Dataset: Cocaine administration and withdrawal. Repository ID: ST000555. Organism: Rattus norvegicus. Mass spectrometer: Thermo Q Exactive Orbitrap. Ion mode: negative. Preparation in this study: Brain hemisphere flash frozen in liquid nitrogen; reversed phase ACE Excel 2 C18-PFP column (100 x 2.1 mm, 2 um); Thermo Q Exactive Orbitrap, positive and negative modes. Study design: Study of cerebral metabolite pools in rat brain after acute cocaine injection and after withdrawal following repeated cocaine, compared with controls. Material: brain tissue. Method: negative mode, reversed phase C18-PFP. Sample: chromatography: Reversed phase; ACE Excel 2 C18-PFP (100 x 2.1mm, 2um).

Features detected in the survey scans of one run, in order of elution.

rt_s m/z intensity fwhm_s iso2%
358 726.6 2.0e4 12 -
358 978.5 1.6e4 7 -
358 913.7 1.4e4 6 -
358 694.6 1.3e4 2 -
358 938.3 1.1e4 12 -
358 822.5 9.9e3 6 -
358 749.8 8.1e3 3 -
358 722.5 7.9e3 6 -
358 838.0 7.7e3 3 -
358 838.8 7.3e3 3 -
358 373.6 6.6e3 3 -
358 406.4 6.4e3 5 -
358 771.7 6.3e3 10 -
358 604.8 2.3e4 9 -
358 972.2 1.6e4 4 -
358 619.7 1.5e4 6 -
358 796.9 1.3e4 3 -
358 881.9 1.2e4 3 -
358 911.2 8.8e3 8 -
358 528.9 8.7e3 3 -
358 993.5 8.5e3 2 -
358 651.5 8.2e3 6 -
358 699.5 7.0e3 6 -
358 844.5 6.2e3 4 -
359 836.3 1.8e4 3 -
359 674.7 1.4e4 5 -
359 807.4 1.3e4 2 -
359 987.1 1.1e4 2 -
359 763.6 1.1e4 3 -
359 169.1 9.9e3 3 -
359 587.3 8.7e3 3 -
359 407.3 6.4e3 3 -
359 336.4 6.1e3 2 -
359 744.7 5.6e3 6 -
359 317.3 3.1e4 3 -
359 917.1 2.2e4 5 -
359 975.9 1.7e4 3 -
359 977.6 1.6e4 2 -
359 810.0 1.2e4 3 -
359 974.0 1.1e4 8 -
359 960.9 1.1e4 6 -
359 375.2 9.0e3 2 -
359 652.0 8.4e3 7 -
359 775.7 7.4e3 5 -
359 189.1 6.8e3 17 -
359 369.7 6.6e3 3 -
359 710.4 6.5e3 3 -
359 805.0 6.4e3 3 -
360 376.2 2.5e4 2 -
360 675.6 2.1e4 4 -
360 656.9 1.7e4 11 -
360 928.2 1.7e4 3 -
360 299.2 1.6e4 3 -
360 713.6 1.5e4 5 -
360 851.5 1.4e4 10 -
360 419.5 1.4e4 3 -
360 923.5 1.3e4 3 -
360 318.3 1.1e4 2 -
360 911.6 1.0e4 8 -
360 997.6 7.4e3 2 -
360 448.5 7.2e3 7 -
360 607.5 7.2e3 5 -
360 135.0 7.1e3 9 -
360 748.7 6.8e3 11 -
360 880.6 6.7e3 6 -
360 989.9 6.3e3 8 -
360 963.4 5.8e3 4 -
360 355.4 2.6e4 2 -
360 729.7 2.2e4 11 -
360 518.6 1.9e4 6 -
360 678.6 1.8e4 9 -
360 884.5 1.3e4 4 -
360 926.9 1.1e4 2 -
360 970.0 1.0e4 3 -
360 683.1 9.6e3 3 -
360 994.3 9.0e3 5 -
360 823.5 7.7e3 3 -
360 845.6 6.6e3 8 -
360 776.7 6.2e3 6 -
360 414.5 5.7e3 5 -
360 915.2 1.8e4 4 -
360 973.1 1.5e4 4 -
360 858.4 1.4e4 5 -
360 986.0 1.3e4 4 -
360 955.6 1.1e4 5 -
360 909.6 1.1e4 8 -
360 908.6 9.0e3 2 -
360 786.9 8.1e3 3 -
360 793.5 7.8e3 3 -
361 666.8 2.3e4 4 -
361 728.7 2.3e4 21 -
361 956.5 1.7e4 5 -
361 742.6 1.6e4 14 -
361 452.4 1.4e4 3 -
361 952.6 1.4e4 9 -
361 941.5 1.3e4 6 -
361 554.7 1.1e4 7 -
361 791.6 1.1e4 3 -
361 974.8 9.6e3 13 -
361 995.2 9.4e3 4 -
361 498.9 8.0e3 4 -
361 744.3 6.3e3 4 -
361 595.4 1.9e4 3 -
361 687.8 1.8e4 3 -
361 566.4 1.7e4 2 -
361 657.4 1.7e4 4 -
361 794.8 1.6e4 3 -
361 435.3 1.4e4 3 -
361 935.9 9.9e3 2 -
361 816.5 9.7e3 6 -
361 765.6 9.3e3 3 -
361 618.7 8.8e3 7 -
361 945.7 7.7e3 3 -
361 734.3 7.0e3 3 -
361 556.5 6.9e3 3 -
361 670.6 6.1e3 8 -
361 643.1 6.0e3 6 -
362 650.8 1.4e4 17 -
362 762.6 1.2e4 10 -
362 869.3 1.2e4 7 -
362 663.7 9.8e3 3 -
362 978.0 9.7e3 4 -
362 942.1 9.5e3 5 -
362 702.2 8.8e3 4 -
362 922.2 8.4e3 4 -
362 893.0 8.3e3 2 -
362 752.7 7.9e3 3 -
362 964.0 7.8e3 2 -
362 808.6 7.6e3 6 -
362 804.6 5.8e3 5 -
362 894.5 2.5e4 3 -
362 919.2 1.9e4 5 -
362 858.8 1.5e4 9 -
362 918.2 1.5e4 3 -
362 664.8 1.4e4 8 -
362 698.8 1.1e4 3 -
362 603.7 1.1e4 2 -
362 983.1 1.1e4 5 -
362 970.6 1.0e4 3 -
362 751.6 7.1e3 5 -
362 949.7 6.9e3 11 -
362 644.7 6.2e3 4 -
362 606.8 6.0e3 15 -
362 372.1 5.7e3 3 -
363 980.2 2.1e4 3 -
363 957.3 1.7e4 7 -
363 835.8 1.5e4 6 -
363 662.8 1.3e4 3 -
363 938.2 1.2e4 10 -
363 939.7 1.2e4 3 -
363 763.8 1.0e4 4 -
363 720.6 9.6e3 3 -
363 405.5 9.5e3 2 -
363 393.8 9.4e3 6 -
363 971.3 8.0e3 10 -
363 364.5 5.6e3 4 -
363 836.6 1.8e4 5 -
363 988.4 8.2e3 7 -
363 652.6 8.2e3 3 -
363 637.4 7.9e3 4 -
363 606.2 7.2e3 8 -
363 705.6 6.9e3 3 -
363 814.1 6.8e3 9 -
363 868.2 1.5e4 6 -
363 827.7 1.5e4 17 -
363 846.1 9.1e3 4 -
363 870.3 9.0e3 5 -
363 399.2 8.6e3 7 -
363 695.2 7.6e3 6 -
363 680.1 7.2e3 7 -
364 172.9 2.0e4 11 -
364 325.4 1.9e4 3 -
364 920.0 1.8e4 4 -
364 795.4 1.5e4 5 -
364 899.6 1.4e4 4 -
364 971.9 1.2e4 5 -
364 326.5 1.1e4 3 -
364 665.8 9.1e3 4 -
364 984.7 9.1e3 3 -
364 257.3 8.5e3 6 -
364 327.4 7.9e3 6 -
364 999.6 6.9e3 11 -
364 406.8 6.1e3 4 -
364 658.9 1.8e4 5 -
364 929.3 1.3e4 7 -
364 972.7 1.3e4 6 -
364 953.6 1.1e4 6 -
364 961.2 1.1e4 5 -
364 278.3 1.0e4 6 -
364 985.5 1.0e4 5 -
364 992.0 8.8e3 5 -
364 671.1 7.7e3 9 -
364 894.0 7.3e3 5 -
364 724.6 6.5e3 18 -
365 403.4 3.1e4 6 -
365 329.3 2.7e4 2 -
365 632.0 2.5e4 3 -
365 913.5 1.9e4 3 -
365 620.0 1.2e4 5 -
365 434.9 1.0e4 2 -
